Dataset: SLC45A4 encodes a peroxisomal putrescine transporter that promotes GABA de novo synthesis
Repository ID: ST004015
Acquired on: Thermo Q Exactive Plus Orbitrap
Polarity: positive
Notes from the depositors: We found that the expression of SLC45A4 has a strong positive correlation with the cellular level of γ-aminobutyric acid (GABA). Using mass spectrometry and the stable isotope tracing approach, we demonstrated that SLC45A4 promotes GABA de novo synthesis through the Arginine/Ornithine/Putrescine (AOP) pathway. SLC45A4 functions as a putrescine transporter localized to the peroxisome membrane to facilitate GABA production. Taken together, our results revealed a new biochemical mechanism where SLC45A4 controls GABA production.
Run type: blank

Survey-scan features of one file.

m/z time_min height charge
123.079 0.10 1.3e7 1
82.053 0.10 6.7e5 1
124.087 0.10 1.5e6 1
351.001 0.12 1.1e7 1
366.975 0.12 1.9e6 1
448.978 0.12 1.0e6 -
90.526 0.12 1.0e6 -
530.981 0.12 5.9e5 -
210.042 0.12 5.1e5 -
316.116 0.12 2.9e5 -
612.982 0.12 2.9e5 -
128.059 0.12 2.7e5 -
250.191 0.12 2.4e5 -
356.108 0.12 2.0e5 -
365.104 0.12 1.9e5 -
104.993 0.13 1.3e8 -
186.995 0.13 8.0e7 1
268.998 0.13 3.4e7 1
117.139 0.13 1.6e7 -
202.969 0.13 1.0e7 -
284.972 0.13 5.5e6 1
120.966 0.13 5.3e6 -
89.108 0.13 5.3e6 -
144.063 0.13 5.3e6 -
174.008 0.13 2.0e6 -
205.048 0.13 1.7e6 -
173.128 0.13 1.4e6 -
181.134 0.13 1.3e6 -
207.043 0.13 7.6e5 -
206.165 0.13 7.4e5 -
83.061 0.13 7.1e5 -
287.050 0.13 6.4e5 -
194.165 0.13 6.4e5 -
371.100 0.13 6.3e5 1
218.943 0.13 5.1e5 -
222.196 0.13 4.9e5 -
293.147 0.13 4.8e5 -
211.191 0.13 4.7e5 -
197.001 0.13 3.9e5 -
276.101 0.13 3.4e5 -
114.044 0.13 3.3e5 -
300.946 0.13 2.9e5 -
99.056 0.13 2.8e5 -
269.233 0.13 2.7e5 -
229.048 0.13 2.7e5 -
306.986 0.13 2.6e5 -
317.147 0.13 2.5e5 -
289.046 0.13 2.4e5 -
382.949 0.13 2.1e5 -
133.074 0.13 2.4e6 1
119.086 0.13 1.7e6 1
225.159 0.13 7.6e5 -
212.164 0.13 5.1e5 -
155.974 0.13 3.2e5 -
136.112 0.13 3.0e5 -
235.022 0.13 2.1e5 -
388.127 0.14 5.8e5 1
168.138 0.14 5.5e5 -
408.310 0.14 4.7e5 -
133.079 0.14 3.9e5 -
102.055 0.14 3.0e5 -
198.149 0.14 2.5e5 -
183.160 0.14 2.0e5 -
151.084 0.14 1.9e5 -
74.061 0.14 4.7e5 -
163.111 0.15 4.0e5 -
280.162 0.15 4.2e5 -
556.007 0.15 2.2e5 -
102.092 0.16 7.5e5 -
103.131 0.16 2.4e5 -
254.982 0.16 1.2e6 -
124.087 0.16 9.2e5 -
599.984 0.16 6.1e5 -
148.112 0.16 5.4e5 -
166.122 0.16 5.3e5 -
336.985 0.16 4.6e5 -
761.014 0.16 3.8e5 -
418.988 0.16 3.7e5 -
217.104 0.16 3.4e5 -
500.991 0.16 3.3e5 -
598.013 0.16 3.1e5 -
186.160 0.16 2.7e5 -
84.081 0.16 2.2e5 -
209.176 0.16 2.2e5 -
221.201 0.16 2.1e5 -
253.202 0.16 2.0e5 -
228.983 0.16 2.0e5 -
158.128 0.16 1.9e5 -
111.092 0.17 2.1e8 1
208.180 0.17 9.8e6 1
154.134 0.17 2.6e6 1
132.102 0.17 2.3e6 1
153.138 0.17 2.1e6 -
146.019 0.17 1.7e6 -
112.089 0.17 1.5e6 -
150.128 0.17 1.4e6 -
73.077 0.17 1.2e6 -
105.043 0.17 1.0e6 -
172.979 0.17 8.3e5 -
242.174 0.17 5.4e5 -
250.227 0.17 3.8e5 -
181.170 0.17 3.6e5 -
140.082 0.17 3.3e5 -
193.142 0.17 2.9e5 -
89.071 0.17 2.6e5 -
239.211 0.17 2.3e5 -
250.093 0.17 1.9e5 -
116.107 0.17 4.7e7 1
184.181 0.17 2.0e7 1
85.077 0.17 9.2e6 1
114.091 0.17 7.8e6 1
159.149 0.17 7.5e6 1
99.092 0.17 3.3e6 1
160.133 0.17 2.6e6 1
96.081 0.17 2.1e6 -
134.117 0.17 1.9e6 -
221.176 0.17 1.2e6 -
228.207 0.17 1.0e6 -
171.160 0.17 8.3e5 -
186.196 0.17 7.8e5 -
213.196 0.17 4.6e5 -
257.127 0.17 4.6e5 -
234.042 0.17 3.4e5 -
304.132 0.17 3.1e5 -
264.105 0.17 3.0e5 -
227.222 0.17 2.8e5 -
256.238 0.17 2.7e5 -
240.195 0.17 2.7e5 -
255.111 0.17 2.6e5 -
236.073 0.17 2.2e5 -
228.159 0.17 2.2e5 -
199.169 0.17 1.9e5 -
139.123 0.18 1.9e8 1
167.154 0.18 1.9e8 1
113.107 0.18 7.9e7 1
185.165 0.18 1.4e7 1
88.076 0.18 1.2e7 1
157.133 0.18 9.8e6 1
145.170 0.18 9.7e6 -
210.196 0.18 8.4e6 1
144.138 0.18 8.1e6 1
182.165 0.18 7.4e6 1
187.180 0.18 6.4e6 1
271.972 0.18 6.3e6 -
189.969 0.18 5.8e6 -
183.149 0.18 4.7e6 1
98.097 0.18 4.4e6 1
112.076 0.18 3.5e6 1
161.105 0.18 3.5e6 1
262.981 0.18 3.5e6 -
102.128 0.18 3.3e6 -
130.086 0.18 3.1e6 -
197.176 0.18 3.1e6 1
180.978 0.18 2.7e6 -
353.975 0.18 2.7e6 -
247.003 0.18 2.5e6 -
140.107 0.18 2.3e6 -
133.982 0.18 2.2e6 -
125.107 0.18 2.0e6 -
225.207 0.18 2.0e6 1
435.978 0.18 1.8e6 -
222.005 0.18 1.7e6 -
344.984 0.18 1.7e6 -
274.947 0.18 1.6e6 -
140.120 0.18 1.5e6 -
86.061 0.18 1.5e6 -
127.123 0.18 1.3e6 -
124.024 0.18 1.3e6 -
180.149 0.18 1.3e6 -
158.117 0.18 1.2e6 -
206.027 0.18 1.2e6 -
168.151 0.18 1.1e6 -
324.216 0.18 1.1e6 1
200.175 0.18 1.1e6 -
226.191 0.18 1.1e6 -
287.946 0.18 1.0e6 -
142.122 0.18 1.0e6 -
274.105 0.18 9.9e5 -
356.950 0.18 9.2e5 -
98.976 0.18 9.1e5 -
199.144 0.18 8.4e5 -
292.959 0.18 8.1e5 -
252.206 0.18 8.0e5 -
205.944 0.18 7.6e5 -
124.112 0.18 7.5e5 -
201.159 0.18 6.8e5 -
224.175 0.18 6.7e5 -
206.165 0.18 6.5e5 -
137.105 0.18 5.4e5 -
135.089 0.18 4.9e5 -
246.074 0.18 4.7e5 -
278.954 0.18 4.6e5 -
86.097 0.18 4.6e5 -
254.222 0.18 4.5e5 -
148.097 0.18 4.4e5 -
281.269 0.18 4.0e5 -
280.238 0.18 3.4e5 -
229.191 0.18 3.4e5 -
89.035 0.18 3.3e5 -
203.032 0.18 3.2e5 -
